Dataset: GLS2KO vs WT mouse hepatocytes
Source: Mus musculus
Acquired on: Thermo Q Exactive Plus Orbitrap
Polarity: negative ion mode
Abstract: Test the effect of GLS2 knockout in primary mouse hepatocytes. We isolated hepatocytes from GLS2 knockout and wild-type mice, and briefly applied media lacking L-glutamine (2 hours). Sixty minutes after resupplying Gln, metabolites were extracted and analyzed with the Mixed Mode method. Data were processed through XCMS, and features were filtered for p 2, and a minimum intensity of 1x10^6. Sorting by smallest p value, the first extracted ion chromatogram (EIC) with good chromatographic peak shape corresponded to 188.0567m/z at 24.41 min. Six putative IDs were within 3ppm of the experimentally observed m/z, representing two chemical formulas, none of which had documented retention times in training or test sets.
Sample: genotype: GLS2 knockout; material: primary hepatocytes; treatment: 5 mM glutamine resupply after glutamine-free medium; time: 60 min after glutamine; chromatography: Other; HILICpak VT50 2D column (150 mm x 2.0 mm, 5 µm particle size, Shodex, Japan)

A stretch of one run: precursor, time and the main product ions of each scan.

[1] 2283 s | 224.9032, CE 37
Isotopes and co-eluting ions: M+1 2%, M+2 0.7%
126.9051 / 100
224.9035 / 3

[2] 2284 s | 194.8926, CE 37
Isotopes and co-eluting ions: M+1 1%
126.9051 / 100
194.8923 / 4

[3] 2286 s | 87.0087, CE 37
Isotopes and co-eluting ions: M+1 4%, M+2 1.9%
72.8102 / 100
87.0091 / 80
63.5022 / 69
53.6131 / 64
56.1387 / 62
62.7546 / 60

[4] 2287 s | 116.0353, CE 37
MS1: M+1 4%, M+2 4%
70.9478 / 100
89.0146 / 26
70.9514 / 17

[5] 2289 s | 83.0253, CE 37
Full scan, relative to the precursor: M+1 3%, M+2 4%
83.0252 / 100
72.3502 / 24
69.4053 / 13
63.1337 / 12
52.1723 / 12
60.4623 / 11
52.0235 / 11

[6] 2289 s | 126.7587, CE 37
126.9052 / 100

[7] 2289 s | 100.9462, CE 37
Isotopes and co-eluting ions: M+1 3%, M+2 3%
100.9462 / 100
78.5251 / 10
53.4474 / 9

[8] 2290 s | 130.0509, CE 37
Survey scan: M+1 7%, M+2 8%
63.0687 / 100

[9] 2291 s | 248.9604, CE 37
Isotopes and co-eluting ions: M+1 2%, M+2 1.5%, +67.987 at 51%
112.9856 / 100
188.3224 / 16
160.5986 / 16
170.5392 / 16
134.6552 / 15
107.9963 / 14
64.7768 / 14
84.1486 / 13
240.7813 / 13
56.8435 / 12
57.3735 / 12
71.1495 / 12

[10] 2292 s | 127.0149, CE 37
126.9052 / 100

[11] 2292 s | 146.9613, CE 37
71.2467 / 100
71.2431 / 34
62.6383 / 26
95.0735 / 26
141.9709 / 24
61.8545 / 23
56.1169 / 23
66.8878 / 21

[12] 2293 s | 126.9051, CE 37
126.9052 / 100

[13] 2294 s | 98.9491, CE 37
98.9491 / 100
50.4557 / 2
74.6367 / 2
55.4248 / 2
74.2693 / 2
70.8889 / 2
93.9674 / 2
55.4346 / 2
55.2912 / 2

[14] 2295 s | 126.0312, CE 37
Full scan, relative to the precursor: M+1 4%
70.3392 / 100
87.5696 / 99
87.5100 / 99
57.9326 / 95
113.0780 / 92
89.2683 / 82
87.8433 / 74

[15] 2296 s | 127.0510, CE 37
126.9051 / 100

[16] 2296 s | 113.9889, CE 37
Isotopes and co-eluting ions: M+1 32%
102.3525 / 100
103.2404 / 99

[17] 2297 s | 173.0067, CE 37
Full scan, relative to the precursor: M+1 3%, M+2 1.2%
75.0087 / 100
154.9476 / 36

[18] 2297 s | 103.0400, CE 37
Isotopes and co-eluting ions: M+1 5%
57.0346 / 100
103.0403 / 80
90.2818 / 79
61.4773 / 64

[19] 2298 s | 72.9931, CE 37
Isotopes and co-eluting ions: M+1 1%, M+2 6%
64.2095 / 100

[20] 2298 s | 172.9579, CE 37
75.0088 / 100
154.9475 / 29
172.9583 / 6

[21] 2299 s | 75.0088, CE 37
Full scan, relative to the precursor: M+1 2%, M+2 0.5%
75.0088 / 100
72.9931 / 6

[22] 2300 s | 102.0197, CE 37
71.6927 / 100
74.0251 / 23
62.8287 / 21

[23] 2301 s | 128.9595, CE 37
85.9879 / 100
72.8077 / 91
123.5734 / 88
66.9380 / 82

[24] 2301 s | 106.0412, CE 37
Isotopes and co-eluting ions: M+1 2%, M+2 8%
106.0412 / 100
64.7072 / 13
83.8052 / 12
58.2692 / 12
62.3881 / 12

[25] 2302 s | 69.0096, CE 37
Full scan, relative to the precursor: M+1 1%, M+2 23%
69.0095 / 100
55.8136 / 9
56.0025 / 8
51.1643 / 8

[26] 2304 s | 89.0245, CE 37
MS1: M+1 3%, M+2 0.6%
89.0245 / 100
71.0139 / 3
72.1496 / 3
87.0087 / 1
53.3993 / 1
79.4057 / 1
85.1674 / 1

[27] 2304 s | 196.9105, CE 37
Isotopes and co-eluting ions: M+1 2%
126.9051 / 100
196.9107 / 19
130.5066 / 4
132.6808 / 4
105.6707 / 4
174.0120 / 4
75.3822 / 4
52.8821 / 4
79.2795 / 4
67.2362 / 4

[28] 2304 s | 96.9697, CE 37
78.9590 / 100
88.7577 / 10

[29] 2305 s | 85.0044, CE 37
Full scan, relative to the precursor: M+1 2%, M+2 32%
85.0044 / 100
72.4935 / 10
57.9934 / 5
57.6496 / 5
58.9147 / 5
52.7977 / 4

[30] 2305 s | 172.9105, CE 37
75.0088 / 100
154.9477 / 36

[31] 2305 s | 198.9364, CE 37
114.9519 / 100
142.9467 / 70
98.9567 / 29
159.9998 / 19
194.7823 / 18
127.9369 / 16
53.0823 / 16

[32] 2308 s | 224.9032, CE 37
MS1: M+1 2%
126.9051 / 100

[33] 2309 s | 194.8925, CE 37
126.9050 / 100

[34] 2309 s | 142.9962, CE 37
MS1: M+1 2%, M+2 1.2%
75.0088 / 100
54.0174 / 4

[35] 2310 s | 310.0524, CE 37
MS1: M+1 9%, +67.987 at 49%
102.0560 / 100
305.2191 / 54
249.2275 / 53
253.2354 / 48
179.8757 / 45

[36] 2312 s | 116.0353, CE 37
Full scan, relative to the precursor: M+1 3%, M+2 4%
70.9467 / 100
70.9508 / 72
63.9906 / 23

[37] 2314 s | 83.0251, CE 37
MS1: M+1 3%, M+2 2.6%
83.0253 / 100
58.8393 / 13
76.8525 / 12
77.7436 / 12

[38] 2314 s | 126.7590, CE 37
126.9050 / 100
127.0486 / 1

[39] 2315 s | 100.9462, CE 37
100.9460 / 100
73.1639 / 5

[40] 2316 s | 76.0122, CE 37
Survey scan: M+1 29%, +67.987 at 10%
76.0120 / 100
53.9406 / 16
52.5479 / 14
51.9880 / 14

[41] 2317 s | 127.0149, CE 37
126.9051 / 100

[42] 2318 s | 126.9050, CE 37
126.9050 / 100

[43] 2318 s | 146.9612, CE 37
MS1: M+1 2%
71.2470 / 100
54.4046 / 64
124.8459 / 45
118.0293 / 44
55.3470 / 41
50.3459 / 40
123.5985 / 39

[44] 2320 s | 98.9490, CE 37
98.9491 / 100
71.6865 / 11
57.1589 / 3
85.9015 / 3
57.8225 / 3
96.9269 / 3
83.3659 / 2
59.3528 / 2

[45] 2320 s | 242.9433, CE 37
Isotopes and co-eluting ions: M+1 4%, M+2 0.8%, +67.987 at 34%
174.9561 / 100
146.9616 / 70
118.9662 / 12
77.0537 / 8

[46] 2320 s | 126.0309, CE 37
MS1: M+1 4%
71.5204 / 100
102.4167 / 26
87.2119 / 23
64.0317 / 21

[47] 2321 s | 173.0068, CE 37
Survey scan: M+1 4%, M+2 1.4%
75.0086 / 100
154.9475 / 34

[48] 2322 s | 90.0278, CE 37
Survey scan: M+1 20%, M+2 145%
72.6100 / 100
90.0277 / 90
72.6135 / 82
75.7591 / 71

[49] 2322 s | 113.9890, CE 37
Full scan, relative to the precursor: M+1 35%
103.1024 / 100
112.0590 / 100
72.9494 / 99
85.0210 / 95

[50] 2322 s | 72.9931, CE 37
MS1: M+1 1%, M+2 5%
72.9931 / 100
51.1104 / 39

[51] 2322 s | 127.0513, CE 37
126.9051 / 100
127.0498 / 1
